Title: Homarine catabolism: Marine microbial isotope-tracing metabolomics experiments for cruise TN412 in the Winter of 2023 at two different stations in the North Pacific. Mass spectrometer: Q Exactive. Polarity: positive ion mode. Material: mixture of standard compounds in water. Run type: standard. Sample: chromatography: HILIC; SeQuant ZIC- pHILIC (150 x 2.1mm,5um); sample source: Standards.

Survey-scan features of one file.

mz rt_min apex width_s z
62.061 9.14 4.9e5 6 -
62.061 9.20 4.8e5 5 -
370.056 9.22 1.4e6 13 -
104.071 9.28 4.3e6 209 1
73.077 9.31 6.3e5 4 -
112.087 9.31 4.2e5 5 -
101.071 9.31 3.3e5 4 -
198.124 9.40 8.0e6 12 1
154.134 9.40 1.9e6 12 1
120.081 9.40 5.0e5 13 1
317.111 9.40 4.6e5 13 1
295.129 9.42 9.4e6 14 1
118.065 9.42 1.1e6 43 -
98.072 9.43 3.1e6 4 -
112.087 9.43 2.5e6 4 -
73.077 9.43 2.0e6 4 -
101.071 9.43 1.2e6 4 -
110.072 9.43 1.0e6 4 -
97.992 9.43 9.9e5 4 -
137.082 9.43 9.5e5 4 -
139.018 9.43 9.4e5 4 -
97.076 9.43 9.1e5 4 -
140.082 9.43 8.5e5 4 -
126.066 9.43 7.5e5 4 -
95.061 9.43 6.8e5 12 1
122.071 9.43 6.3e5 4 -
124.041 9.43 6.2e5 6 -
151.098 9.43 6.1e5 5 -
102.067 9.43 5.8e5 4 -
154.097 9.43 4.9e5 5 -
136.087 9.43 4.8e5 4 -
86.061 9.43 4.6e5 72 -
117.066 9.43 4.5e5 4 -
94.046 9.43 4.3e5 25 -
99.056 9.43 4.3e5 4 -
99.067 9.43 4.1e5 6 -
75.056 9.43 3.9e5 135 -
179.093 9.43 3.8e5 4 -
123.067 9.43 3.7e5 4 -
149.082 9.43 3.6e5 4 -
170.092 9.43 3.4e5 4 -
167.093 9.43 3.4e5 6 -
125.082 9.43 3.4e5 4 -
84.056 9.43 3.3e5 4 -
113.071 9.43 3.2e5 4 -
128.082 9.43 3.1e5 4 -
114.066 9.43 3.1e5 5 -
85.077 9.43 3.1e5 4 -
163.098 9.43 3.0e5 4 -
156.077 9.43 3.0e5 4 -
125.071 9.43 3.0e5 4 -
166.097 9.43 2.9e5 4 -
165.114 9.43 2.8e5 4 -
100.051 9.43 2.7e5 5 -
150.077 9.43 2.6e5 4 -
126.103 9.43 2.6e5 4 -
193.108 9.43 2.5e5 6 -
111.056 9.43 2.5e5 4 -
164.093 9.43 2.5e5 5 -
62.061 9.48 5.8e5 16 -
112.051 9.53 3.1e5 11 -
112.087 9.61 7.8e5 4 -
110.072 9.61 4.1e5 4 -
137.082 9.61 3.9e5 4 -
122.072 9.61 3.4e5 4 -
140.082 9.61 3.2e5 4 -
126.066 9.61 2.7e5 4 -
151.098 9.61 2.4e5 5 -
73.077 9.68 6.3e5 4 -
101.071 9.68 2.9e5 4 -
284.099 9.73 5.7e6 14 1
306.081 9.73 2.3e6 13 1
322.055 9.73 3.1e5 13 -
152.057 9.75 5.2e6 15 1
98.072 9.80 8.2e5 5 1
73.077 9.80 6.3e5 4 -
112.087 9.80 4.4e5 5 -
101.071 9.80 3.3e5 4 -
118.065 9.86 1.1e6 8 -
73.077 9.94 3.6e5 6 -
118.065 9.97 1.0e6 18 1
62.061 9.97 6.2e5 47 -
156.033 10.03 3.6e6 14 1
138.022 10.04 6.5e5 13 -
178.014 10.06 3.7e5 15 -
451.115 10.06 2.7e5 12 -
143.081 10.09 1.3e8 11 1
97.076 10.09 1.9e6 11 1
133.099 10.09 3.8e5 11 -
96.089 10.09 3.1e5 187 -
132.102 10.11 9.5e7 12 1
144.079 10.11 1.0e6 11 1
73.077 10.11 7.3e5 4 -
101.071 10.11 3.7e5 4 -
786.165 10.17 8.8e5 16 1
658.247 10.18 3.6e5 16 1
212.095 10.20 2.0e7 197 1
425.177 10.20 1.5e6 17 1
447.159 10.20 1.4e6 17 1
457.112 10.20 1.1e6 23 -
86.061 10.20 4.2e5 62 -
141.051 10.24 6.0e5 69 -
112.087 10.24 3.1e5 4 -
98.072 10.35 6.2e5 6 -
124.041 10.35 6.1e5 51 -
73.077 10.35 4.4e5 5 -
112.087 10.35 3.5e5 5 -
101.071 10.35 2.8e5 5 -
88.076 10.37 4.1e5 152 -
63.027 10.37 3.7e5 10 -
135.047 10.38 9.9e7 10 1
136.047 10.38 8.0e5 9 -
488.178 10.43 5.1e5 16 -
277.089 10.46 1.1e7 13 1
272.134 10.46 2.1e6 13 1
255.107 10.46 7.1e5 11 1
293.063 10.46 5.2e5 14 1
300.165 10.46 2.9e5 12 1
93.055 10.47 2.9e5 11 -
62.061 10.49 6.1e5 28 -
61.040 10.52 3.8e5 64 -
118.065 10.53 1.1e6 5 -
118.065 10.60 1.1e6 9 -
141.000 10.60 2.6e5 8 -
114.092 10.64 3.8e5 16 -
241.129 10.67 1.2e7 11 1
92.037 10.67 6.3e5 21 -
162.076 10.69 5.8e7 8 1
98.060 10.69 6.9e6 8 1
144.066 10.69 6.2e6 8 1
452.217 10.69 3.8e5 7 1
263.111 10.69 2.5e5 10 -
116.071 10.70 2.3e6 8 1
121.069 10.70 4.6e5 9 -
152.042 10.72 4.5e5 11 -
151.042 10.73 4.7e7 11 1
79.022 10.73 3.5e6 11 1
73.077 10.73 9.2e5 4 -
98.072 10.73 7.5e5 4 -
94.046 10.73 6.3e5 19 -
101.071 10.73 4.3e5 4 -
112.087 10.73 3.4e5 4 -
124.087 10.73 2.7e5 146 -
97.077 10.73 2.4e5 4 -
75.056 10.79 3.3e5 34 -
90.055 10.84 1.1e7 9 1
205.068 10.84 6.6e6 10 1
340.036 10.84 6.0e5 9 1
346.055 10.85 2.6e6 11 1
62.061 10.85 5.1e5 7 -
246.082 10.85 2.5e5 12 -
114.092 10.90 4.0e5 53 -
86.061 10.99 2.8e5 42 1
126.022 11.07 4.9e6 12 1
189.018 11.09 2.5e5 12 -
230.044 11.10 4.2e5 15 1
61.040 11.12 2.8e5 60 -
193.053 11.15 5.4e5 13 1
101.071 11.21 2.4e5 4 -
92.037 11.23 5.2e5 195 -
62.061 11.26 6.3e5 81 -
146.118 11.28 3.0e7 18 1
87.045 11.28 2.8e6 19 1
88.076 11.28 3.7e5 181 -
75.056 11.43 2.7e5 46 -
100.025 11.46 2.7e5 74 -
252.078 11.60 3.3e5 10 1
230.096 11.61 6.5e6 12 1
186.106 11.61 7.9e5 12 1
120.066 11.63 4.9e6 17 1
229.088 11.63 2.8e5 9 -
74.061 11.64 5.9e5 18 1
245.107 11.64 3.0e5 15 1
159.076 11.67 5.4e6 10 1
75.056 11.77 2.6e5 11 -
156.032 11.83 3.0e6 12 1
73.077 11.86 1.0e6 4 -
98.072 11.86 9.7e5 4 1
94.046 11.86 5.6e5 72 -
101.071 11.86 5.0e5 4 -
112.087 11.86 4.2e5 3 -
234.077 12.04 2.4e5 17 1
664.117 12.05 1.5e6 13 1
148.060 12.07 6.0e6 11 1
88.040 12.07 5.9e5 11 -
332.562 12.07 5.2e5 13 2
227.114 12.11 5.9e6 13 1
348.070 12.11 1.5e6 14 1
123.055 12.11 4.9e5 22 1
110.072 12.13 3.5e5 17 1
90.055 12.17 5.6e6 11 1
73.077 12.17 3.6e5 6 -
114.092 12.20 4.1e5 69 -
62.061 12.26 4.7e5 4 -
104.071 12.28 1.9e7 12 1
86.061 12.28 3.5e6 12 -
87.045 12.28 3.3e6 11 1
105.074 12.28 8.3e5 11 1
69.034 12.28 5.7e5 11 1
94.046 12.28 5.4e5 40 -
190.071 12.30 7.3e6 10 1
130.050 12.30 4.4e6 11 1
84.045 12.30 1.2e6 11 -
172.060 12.30 9.6e5 9 1
354.051 12.30 3.2e5 12 -
165.067 12.30 2.6e5 100 -
212.053 12.31 4.8e5 9 1
154.017 12.37 5.2e5 12 -
165.067 12.42 2.6e5 18 -
140.038 12.43 1.4e6 17 1
100.025 12.54 3.5e5 85 1
162.076 12.65 4.4e6 10 1
144.066 12.65 1.6e6 10 1
98.060 12.65 3.8e5 10 -
225.072 12.65 2.9e5 10 1
116.071 12.65 2.5e5 10 1
76.040 12.84 3.5e5 9 -
98.072 12.84 2.9e5 20 -
176.055 12.86 4.4e6 9 1
158.045 12.86 1.6e6 9 1
84.045 12.86 5.0e5 9 1
198.037 12.87 3.8e5 10 -
114.092 12.87 3.6e5 4 -
114.092 12.96 3.6e5 5 -
365.105 13.03 3.5e5 9 1
360.150 13.04 8.1e5 11 1
98.985 13.04 4.4e5 12 -
173.021 13.04 3.4e5 12 -
62.061 13.06 6.0e5 186 -
61.040 13.06 2.5e5 21 -
608.089 13.18 6.5e5 11 1
114.092 13.20 3.8e5 15 -
98.072 13.23 3.1e5 26 -
73.077 13.23 2.7e5 5 -
61.040 13.23 2.4e5 10 -
124.006 13.24 3.0e5 11 -
170.012 13.26 9.6e5 11 1
94.046 13.28 5.7e5 79 1
239.070 13.34 2.8e5 13 -
163.050 13.37 7.6e5 14 1
168.029 13.38 1.2e7 13 1
94.029 13.38 4.4e5 12 1
288.029 13.38 2.8e5 14 1
114.092 13.43 4.2e5 38 -
139.018 13.46 1.5e6 796 -
223.075 13.46 7.0e5 12 1
100.025 13.60 4.0e5 56 -
112.062 13.80 2.4e5 8 -
75.056 13.83 3.1e5 7 -
61.040 13.96 3.5e5 38 -
73.077 13.97 6.3e5 4 -
98.072 13.97 5.4e5 4 -
75.056 13.97 4.1e5 34 -
101.071 13.97 3.0e5 4 -
114.092 14.00 4.1e5 9 -
367.094 14.02 9.8e5 204 -
94.046 14.13 4.7e5 7 -
114.092 14.13 3.9e5 10 -
584.089 14.16 5.9e5 12 1
405.009 14.16 3.7e5 12 1
74.097 14.38 1.2e6 67 -
114.092 14.38 4.3e5 24 -
364.065 14.47 4.5e5 15 -
309.041 14.49 2.6e5 390 -
92.037 14.52 3.9e5 57 -
61.040 14.52 3.8e5 94 -
292.984 14.55 2.7e5 14 1
75.056 14.58 3.1e5 8 -
114.092 14.72 4.9e5 10 -
88.076 14.74 2.6e5 30 -
613.159 15.00 3.7e5 14 1
691.102 15.05 2.9e5 15 1
92.037 15.14 3.7e5 76 -
202.997 15.17 3.5e5 19 1
75.056 15.17 3.1e5 35 -
244.024 15.19 2.6e5 20 1
104.071 15.38 4.7e5 25 -
62.061 15.41 4.5e5 35 -
75.056 15.47 3.2e5 18 -
104.107 15.51 5.7e6 21 1
104.071 15.75 4.1e5 7 -
310.061 15.76 5.5e5 30 1
60.082 15.87 1.6e6 29 1
75.056 15.92 3.4e5 32 -
62.061 16.07 3.6e5 34 -
83.061 16.17 5.8e5 131 1
104.071 16.29 4.2e5 60 -
239.021 16.32 2.4e5 496 -
181.031 16.51 6.7e5 540 -
165.067 16.53 3.2e5 142 1
62.061 16.59 3.4e5 26 1
197.008 16.65 3.4e5 230 -
92.037 16.66 2.7e5 40 -
164.067 16.70 2.8e6 211 -
114.092 16.70 4.5e5 119 -
61.040 16.74 3.2e5 74 -
166.064 16.77 4.3e5 170 -
189.160 16.80 2.0e7 19 1
130.086 16.82 4.2e5 20 1
104.071 16.93 4.1e5 372 -
75.056 17.05 3.9e5 104 -
62.061 17.05 3.4e5 7 -
114.092 17.17 4.6e5 20 -
88.076 17.21 2.4e5 29 -
62.061 17.28 2.9e5 31 -
92.037 17.39 2.5e5 35 -
62.061 17.67 2.9e5 63 -
83.061 17.95 3.1e5 132 -
60.045 18.23 2.4e5 76 -
92.037 18.29 2.5e5 104 -
82.538 18.68 2.6e5 83 -
75.056 18.95 3.8e5 82 -
257.933 19.03 1.3e6 12 -
60.045 19.04 2.6e5 42 -
60.045 19.20 2.5e5 18 -
60.045 19.43 2.6e5 8 -
82.538 19.72 2.4e5 17 -
60.045 19.91 2.9e5 39 -
82.538 19.94 2.4e5 9 -
118.065 20.14 2.0e6 476 1
112.062 20.14 3.2e5 9 -
95.050 20.14 3.1e5 13 1
88.076 20.14 2.4e5 62 -
95.050 20.32 2.9e5 10 -
95.050 20.43 2.6e5 7 -
83.061 20.43 2.5e5 92 1
95.050 20.51 2.9e5 12 -
95.050 20.71 2.5e5 7 -
60.045 20.84 2.9e5 70 -
95.050 20.92 2.6e5 8 -
95.050 21.01 2.5e5 6 -
95.050 21.13 2.4e5 10 -
60.045 21.38 2.9e5 4 -
95.050 21.60 2.8e5 7 -
82.538 21.63 2.9e5 78 -
60.045 21.68 3.1e5 24 -
95.050 21.82 3.1e5 11 -
95.050 21.91 2.8e5 6 -
95.050 21.98 3.2e5 6 -
114.092 22.02 5.2e5 356 -
83.061 22.12 2.8e5 18 -
83.061 22.21 2.5e5 20 -
60.045 22.27 3.5e5 54 -
95.050 22.31 2.8e5 11 -
75.056 22.60 4.2e5 240 -
95.050 22.66 2.8e5 7 -
60.045 22.96 4.0e5 28 -
97.076 23.08 2.6e5 4 -
118.035 23.11 2.9e5 33 -
95.050 23.14 4.2e5 27 -
125.038 23.17 1.5e6 805 1
118.035 23.21 3.1e5 6 -
95.050 23.22 4.4e5 5 -
74.061 23.22 2.5e5 18 -
75.056 23.24 3.4e5 25 -
140.004 23.24 2.5e5 23 -
123.040 23.32 9.6e6 827 1
141.051 23.33 2.7e6 582 -
143.048 23.33 4.0e5 378 -
98.072 23.33 2.8e5 55 -
166.046 23.35 4.8e5 113 -
94.046 23.36 7.2e5 603 -
124.044 23.36 4.1e5 829 -
74.061 23.38 2.9e5 9 -
74.061 23.44 3.9e5 7 -
118.035 23.44 3.6e5 17 -
60.045 23.50 4.6e5 23 -
118.035 23.55 3.7e5 6 -
118.035 23.63 4.1e5 12 -
101.026 23.82 3.6e5 26 -
118.035 23.83 4.3e5 6 -
103.087 23.90 5.7e5 8 1
119.082 23.90 4.9e5 6 -
84.012 23.93 3.3e5 118 -
155.982 23.96 5.3e5 344 -
74.097 23.99 4.7e5 28 -
103.087 24.00 4.9e5 3 -
119.082 24.00 4.4e5 4 -
116.002 24.02 3.5e5 132 -
97.992 24.03 2.5e6 583 -
142.052 24.03 3.3e5 327 -
100.025 24.11 3.1e6 126 -
82.014 24.11 1.9e6 153 -
82.538 24.11 6.6e5 105 -
118.035 24.11 5.3e5 29 1
158.015 24.13 3.9e5 126 -
83.015 24.13 2.8e5 133 -
102.022 24.16 4.6e5 127 -
126.103 24.20 2.9e5 14 -
101.071 24.22 5.6e5 17 -
132.966 24.26 2.9e5 60 -
84.056 24.29 2.5e5 17 -
88.076 24.32 2.6e5 35 -
101.026 24.34 3.3e5 4 -
74.097 24.37 4.5e5 12 -
94.046 24.39 6.4e5 17 -
101.026 24.40 3.9e5 8 -
118.035 24.42 5.0e5 6 -
114.092 24.45 5.5e5 109 -
88.076 24.45 2.6e5 6 -
